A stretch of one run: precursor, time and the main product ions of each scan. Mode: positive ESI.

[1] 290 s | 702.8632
moz = np.array([64.8920, 71.0845, 90.9765, 158.9642, 226.9515, 257.9168, 265.1208, 294.9357, 362.9258, 475.9169])
I = np.array([0.03, 0.03, 0.44, 0.62, 1.00, 0.04, 0.04, 0.04, 0.18, 0.04])

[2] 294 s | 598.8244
moz = np.array([54.0138, 57.0291, 57.0701, 73.0286, 89.0594, 90.9766, 110.8763, 137.0705, 158.9640, 226.9516])
I = np.array([0.04, 0.03, 0.04, 0.07, 0.04, 1.00, 0.04, 0.04, 0.82, 1.00])

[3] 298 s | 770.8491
moz = np.array([90.9765, 158.9642, 226.9516, 362.9262, 543.9789])
I = np.array([0.56, 0.48, 1.00, 0.10, 0.06])

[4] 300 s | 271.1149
moz = np.array([76.9656, 90.9769, 125.1211, 135.0029, 162.9977, 184.8896, 271.1151])
I = np.array([0.04, 0.04, 0.04, 0.83, 0.40, 0.05, 1.00])

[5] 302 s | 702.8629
moz = np.array([84.9434, 87.0440, 90.9766, 158.9641, 207.0912, 226.9513, 294.9411, 362.9268, 401.7234])
I = np.array([0.02, 0.03, 0.51, 0.56, 0.03, 1.00, 0.03, 0.14, 0.03])

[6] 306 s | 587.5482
moz = np.array([64.9778, 90.9765, 130.1593, 162.9978, 182.9614, 231.7330, 340.0993, 365.2242, 459.3286, 533.7760, 587.5526])
I = np.array([0.06, 0.06, 0.07, 0.13, 0.06, 0.06, 0.07, 0.07, 0.34, 0.09, 1.00])

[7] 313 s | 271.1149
moz = np.array([82.0041, 90.9770, 94.9484, 135.0029, 162.9978, 165.9270, 184.8887, 225.1085, 271.1153])
I = np.array([0.04, 0.05, 0.04, 0.67, 0.29, 0.03, 0.13, 0.06, 1.00])

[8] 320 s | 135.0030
moz = np.array([64.9277, 87.0676, 94.0652, 123.9646])
I = np.array([1.00, 0.15, 0.70, 0.72])

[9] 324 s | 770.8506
moz = np.array([85.0881, 90.9766, 158.9643, 226.9516, 304.0449, 304.2916, 362.9252, 630.5237])
I = np.array([0.04, 0.46, 0.49, 1.00, 0.05, 0.05, 0.08, 0.05])

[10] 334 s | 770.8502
moz = np.array([90.9767, 158.9641, 223.9804, 226.9514, 258.1551, 343.7229, 362.9275, 364.2613, 693.5184, 698.0647])
I = np.array([0.57, 0.75, 0.04, 1.00, 0.04, 0.05, 0.05, 0.04, 0.04, 0.05])

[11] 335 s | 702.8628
moz = np.array([73.0735, 90.9767, 158.9643, 226.9518, 236.7903, 267.9360, 294.9394, 362.9255, 398.9386, 430.9075])
I = np.array([0.02, 0.54, 0.60, 1.00, 0.03, 0.03, 0.04, 0.12, 0.03, 0.03])

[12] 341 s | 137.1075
moz = np.array([59.9545, 91.0546, 96.0555, 96.0810, 119.0598, 137.1073])
I = np.array([0.02, 0.02, 0.02, 0.04, 0.02, 1.00])

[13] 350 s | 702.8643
moz = np.array([90.9767, 107.9669, 158.9642, 226.9517, 227.9553, 294.9383, 362.9268, 430.9141])
I = np.array([0.50, 0.02, 0.57, 1.00, 0.02, 0.04, 0.13, 0.02])

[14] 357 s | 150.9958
moz = np.array([77.9989, 87.0041, 88.0043, 96.0093, 97.0096, 99.0136, 110.0202, 111.0202, 113.9637, 115.9641, 131.9743, 133.9747, 134.0710, 138.9803])
I = np.array([0.12, 1.00, 0.92, 0.09, 0.47, 0.08, 0.10, 0.24, 0.28, 0.18, 0.15, 0.12, 0.06, 0.08])

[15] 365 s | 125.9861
moz = np.array([56.9653, 57.9353, 67.9352, 83.0128, 84.0444, 84.9458, 84.9598, 85.9455, 102.9485, 102.9562, 102.9703, 103.9560, 116.9718, 120.9808])
I = np.array([0.08, 0.08, 0.14, 0.04, 0.05, 0.23, 1.00, 0.05, 0.04, 0.32, 0.25, 0.05, 0.13, 0.09])

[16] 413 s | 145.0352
moz = np.array([56.9652, 62.9294, 84.9598, 85.9632, 86.9557, 97.0076, 102.9703, 103.9556, 104.0086, 118.9675, 120.9808, 121.9662, 122.0192, 126.9719])
I = np.array([0.04, 0.05, 1.00, 0.03, 0.02, 0.06, 0.21, 0.04, 0.02, 0.02, 0.08, 0.35, 0.90, 0.02])

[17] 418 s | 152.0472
moz = np.array([58.0655, 59.0734, 70.9421, 84.9598, 88.0042, 88.9523, 100.0242, 111.9683, 113.9637, 128.0193, 129.0203, 129.9791, 130.0167, 152.0472])
I = np.array([0.21, 0.33, 0.14, 0.08, 0.06, 0.07, 0.07, 0.37, 0.06, 0.15, 0.04, 0.16, 0.04, 1.00])

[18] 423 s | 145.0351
moz = np.array([56.9653, 62.9294, 84.9598, 85.9631, 97.0076, 102.9702, 103.9558, 104.0087, 118.9674, 120.9808, 121.9661, 122.0192, 123.0230, 126.9718])
I = np.array([0.03, 0.03, 1.00, 0.03, 0.05, 0.21, 0.02, 0.02, 0.01, 0.07, 0.22, 0.76, 0.01, 0.01])

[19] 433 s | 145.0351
moz = np.array([56.9652, 62.9294, 78.9971, 84.9598, 85.9632, 97.0076, 102.9702, 103.9557, 104.0085, 118.9671, 120.9808, 121.9661, 122.0192, 123.0227])
I = np.array([0.03, 0.03, 0.01, 1.00, 0.02, 0.06, 0.20, 0.02, 0.01, 0.01, 0.09, 0.20, 0.82, 0.01])

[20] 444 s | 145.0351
moz = np.array([56.9652, 62.9294, 78.9973, 84.9598, 85.9631, 86.9559, 97.0075, 102.9702, 103.9556, 104.0088, 120.9808, 121.9661, 122.0192, 123.0224])
I = np.array([0.03, 0.02, 0.01, 1.00, 0.03, 0.02, 0.06, 0.21, 0.02, 0.02, 0.08, 0.16, 0.79, 0.01])

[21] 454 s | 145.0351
moz = np.array([56.9653, 62.9294, 78.9970, 84.9598, 85.9629, 86.9557, 97.0076, 102.9702, 103.9555, 104.0084, 120.9809, 121.9662, 122.0192, 123.0229])
I = np.array([0.04, 0.03, 0.02, 1.00, 0.02, 0.01, 0.05, 0.21, 0.02, 0.02, 0.08, 0.17, 0.83, 0.01])

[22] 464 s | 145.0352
moz = np.array([56.9652, 62.9294, 78.9973, 84.9598, 85.9632, 86.9556, 97.0076, 102.9702, 103.9552, 104.0086, 120.9809, 121.9661, 122.0192, 123.0227])
I = np.array([0.03, 0.02, 0.01, 1.00, 0.02, 0.02, 0.06, 0.21, 0.02, 0.02, 0.07, 0.15, 0.82, 0.01])

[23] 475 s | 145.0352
moz = np.array([56.9652, 62.9294, 78.9972, 84.9598, 85.9631, 86.9558, 97.0076, 102.9702, 103.9555, 104.0084, 120.9808, 121.9661, 122.0192, 123.0225])
I = np.array([0.04, 0.02, 0.01, 1.00, 0.02, 0.01, 0.06, 0.21, 0.02, 0.02, 0.09, 0.16, 0.81, 0.01])

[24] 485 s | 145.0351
moz = np.array([56.9653, 62.9294, 78.9972, 84.9598, 85.9631, 86.9557, 97.0076, 102.9702, 104.0084, 120.9809, 121.9661, 122.0192, 123.0226, 126.9716])
I = np.array([0.03, 0.03, 0.01, 1.00, 0.03, 0.01, 0.06, 0.23, 0.02, 0.09, 0.16, 0.86, 0.01, 0.01])

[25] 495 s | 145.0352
moz = np.array([56.9652, 62.9294, 84.9597, 85.9631, 86.9556, 97.0075, 102.9702, 103.9556, 104.0084, 120.9808, 121.9661, 122.0192, 123.0225, 135.0077])
I = np.array([0.03, 0.02, 1.00, 0.02, 0.01, 0.07, 0.23, 0.02, 0.02, 0.08, 0.16, 0.86, 0.01, 0.01])

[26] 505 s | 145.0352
moz = np.array([56.9652, 62.9294, 78.9972, 81.0144, 84.9598, 85.9630, 97.0076, 102.9702, 103.9556, 104.0086, 120.9807, 121.9661, 122.0192, 126.9720])
I = np.array([0.04, 0.03, 0.01, 0.01, 1.00, 0.03, 0.07, 0.21, 0.02, 0.01, 0.09, 0.15, 0.83, 0.01])

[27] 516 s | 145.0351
moz = np.array([56.9652, 62.9294, 78.9972, 84.9598, 85.9631, 97.0076, 102.9702, 103.9555, 104.0087, 120.9808, 121.9661, 122.0192, 123.0223])
I = np.array([0.04, 0.03, 0.01, 1.00, 0.02, 0.06, 0.22, 0.02, 0.01, 0.09, 0.15, 0.85, 0.01])

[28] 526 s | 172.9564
moz = np.array([84.9596, 89.9398, 90.9032, 99.0031, 107.9503, 122.0192, 125.9608, 130.9664, 131.9297, 132.0036, 148.9770, 149.9404, 149.9610, 150.0141])
I = np.array([0.08, 0.10, 0.09, 0.08, 0.12, 0.58, 0.13, 0.24, 0.10, 0.22, 0.53, 0.32, 0.10, 1.00])

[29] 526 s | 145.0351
moz = np.array([56.9652, 62.9294, 84.9598, 85.9632, 86.9557, 97.0077, 102.9702, 103.9553, 104.0086, 120.9808, 121.9661, 122.0192, 123.0226, 145.0349])
I = np.array([0.04, 0.03, 1.00, 0.03, 0.01, 0.05, 0.21, 0.01, 0.02, 0.09, 0.15, 0.83, 0.01, 0.01])

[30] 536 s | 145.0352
moz = np.array([56.9652, 62.9294, 78.9971, 84.9598, 85.9632, 86.9557, 97.0076, 102.9702, 103.9557, 104.0084, 120.9808, 121.9661, 122.0192, 123.0228])
I = np.array([0.04, 0.03, 0.01, 1.00, 0.03, 0.01, 0.07, 0.21, 0.02, 0.02, 0.09, 0.16, 0.89, 0.01])

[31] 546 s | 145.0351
moz = np.array([56.9652, 62.9294, 78.9971, 84.9598, 85.9632, 86.9557, 97.0075, 102.9702, 103.9555, 104.0084, 120.9808, 121.9661, 122.0192, 123.0227])
I = np.array([0.03, 0.03, 0.01, 1.00, 0.03, 0.01, 0.06, 0.23, 0.01, 0.02, 0.08, 0.15, 0.88, 0.01])

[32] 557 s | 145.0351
moz = np.array([56.9652, 62.9293, 84.9597, 85.9632, 86.9558, 97.0075, 100.1120, 102.9702, 103.9557, 104.0084, 120.9808, 121.9661, 122.0192, 123.0227])
I = np.array([0.03, 0.02, 1.00, 0.02, 0.01, 0.06, 0.01, 0.20, 0.01, 0.02, 0.09, 0.15, 0.84, 0.01])

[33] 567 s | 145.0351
moz = np.array([56.9652, 62.9294, 81.0144, 84.9598, 85.9630, 86.9557, 97.0076, 100.1119, 102.9702, 104.0087, 120.9809, 121.9661, 122.0192, 123.0226])
I = np.array([0.03, 0.02, 0.01, 1.00, 0.02, 0.01, 0.06, 0.01, 0.22, 0.02, 0.08, 0.15, 0.84, 0.01])

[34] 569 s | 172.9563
moz = np.array([84.9597, 89.9398, 90.9032, 99.0030, 107.9503, 122.0192, 125.9612, 130.9664, 131.9299, 132.0035, 148.9770, 149.9405, 149.9612, 150.0142])
I = np.array([0.05, 0.09, 0.07, 0.08, 0.10, 0.52, 0.10, 0.20, 0.10, 0.22, 0.45, 0.25, 0.08, 1.00])

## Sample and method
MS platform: Q Exactive
Sample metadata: run type: blank
Project: SEED - Fpr1
